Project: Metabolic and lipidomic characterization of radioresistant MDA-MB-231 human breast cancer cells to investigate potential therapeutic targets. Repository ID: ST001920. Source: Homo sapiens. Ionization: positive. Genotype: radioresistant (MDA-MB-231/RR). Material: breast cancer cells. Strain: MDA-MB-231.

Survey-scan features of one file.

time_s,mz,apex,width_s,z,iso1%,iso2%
56,624.8,2.7e4,11,-,-,-
56,1038.3,2.2e4,3,1,75,-
56,842.9,2.0e4,1,-,-,-
56,1015.2,1.9e4,9,-,-,-
56,614.5,1.8e4,3,-,-,-
56,596.1,2.6e4,2,1,56,-
56,834.1,2.2e4,7,-,-,-
56,627.3,2.0e4,3,-,-,-
56,613.3,1.9e4,3,-,-,-
56,1155.5,1.9e4,2,-,-,-
56,684.0,1.8e4,4,-,-,-
56,670.1,1.8e4,2,-,-,-
56,576.0,2.6e4,5,-,-,-
56,615.3,2.3e4,3,-,-,-
56,1034.5,2.0e4,2,-,-,-
56,591.0,2.0e4,6,-,-,-
56,615.6,1.9e4,4,-,-,-
56,1042.1,1.9e4,6,-,-,-
56,564.2,2.4e4,5,-,-,-
56,825.4,2.3e4,8,-,-,-
56,1027.7,2.1e4,3,-,-,-
56,821.0,2.1e4,1,-,-,-
56,796.2,2.0e4,1,-,-,-
56,684.2,2.0e4,0,-,-,-
56,797.9,1.8e4,5,-,-,-
56,532.2,3.4e4,4,-,-,-
56,563.4,2.6e4,4,-,-,-
56,1009.7,2.4e4,1,-,-,-
56,642.1,2.1e4,3,-,-,-
56,718.6,3.1e4,2,1,47,-
56,774.7,3.0e4,7,-,-,-
56,734.1,2.8e4,2,-,-,-
56,625.6,2.4e4,10,-,-,-
56,782.5,2.3e4,1,-,-,-
56,732.0,2.0e4,1,-,-,-
56,730.6,2.0e4,4,-,-,-
56,704.7,2.0e4,3,-,-,-
56,639.4,1.9e4,3,-,-,-
56,1036.9,3.1e4,1,-,-,-
56,579.8,2.6e4,3,-,-,-
56,585.2,2.6e4,7,-,-,-
56,986.3,2.6e4,6,-,-,-
56,779.7,2.0e4,2,1,61,-
57,610.6,3.3e4,6,-,-,-
57,598.8,2.4e4,5,-,-,-
57,806.4,2.2e4,5,1,75,-
57,611.5,2.8e4,5,-,-,-
57,746.8,2.8e4,1,-,-,-
57,721.7,2.6e4,2,-,-,-
57,752.4,2.1e4,10,-,-,-
57,731.3,2.0e4,6,-,-,-
57,831.2,2.0e4,28,-,-,-
57,533.1,2.1e4,2,-,-,-
57,1029.8,2.0e4,1,-,-,-
57,1156.3,2.0e4,2,-,-,-
57,564.8,1.8e4,8,-,-,-
57,1026.2,1.8e4,3,-,-,-
57,1169.5,2.8e4,3,-,-,-
57,1037.2,2.5e4,3,-,-,-
57,811.3,2.4e4,9,-,-,-
57,775.6,2.2e4,3,-,-,-
57,676.1,1.9e4,3,-,-,-
57,785.3,3.2e4,7,-,-,-
57,784.4,3.1e4,5,-,-,-
57,508.6,3.1e4,5,-,-,-
57,820.9,3.0e4,12,-,-,-
57,593.8,2.7e4,9,-,-,-
57,1035.0,2.4e4,2,-,-,-
57,876.5,1.9e4,4,-,-,-
57,480.6,1.9e4,5,-,-,-
57,733.0,3.4e4,1,-,-,-
57,748.3,2.2e4,6,-,-,-
57,815.1,3.0e4,5,-,-,-
57,641.0,2.7e4,19,-,-,-
57,612.8,2.4e4,2,-,-,-
57,794.9,2.3e4,4,-,-,-
57,810.8,2.2e4,3,-,-,-
57,768.6,2.9e4,4,-,-,-
57,1039.5,2.0e4,8,1,101,-
57,638.0,1.8e4,1,-,-,-
58,1043.0,2.3e4,2,-,-,-
58,703.4,2.2e4,5,-,-,-
58,1027.0,2.1e4,3,-,-,-
58,811.5,2.1e4,9,-,-,-
58,826.0,2.0e4,4,-,-,-
58,1037.5,2.9e4,4,-,-,-
58,835.2,2.3e4,14,1,75,-
58,780.5,2.2e4,2,-,-,-
58,772.9,2.0e4,2,-,-,-
58,1035.5,2.5e4,6,-,-,-
58,1169.1,2.4e4,2,1,50,-
58,719.5,2.3e4,2,-,-,-
58,1040.6,2.0e4,18,-,-,-
58,780.2,2.2e4,2,-,-,-
58,798.3,2.0e4,12,-,-,-
58,522.5,2.8e4,9,-,-,-
58,733.6,2.7e4,2,-,-,-
58,747.4,2.5e4,9,-,-,-
58,607.2,2.1e4,6,-,-,-
58,833.8,1.9e4,3,-,-,-
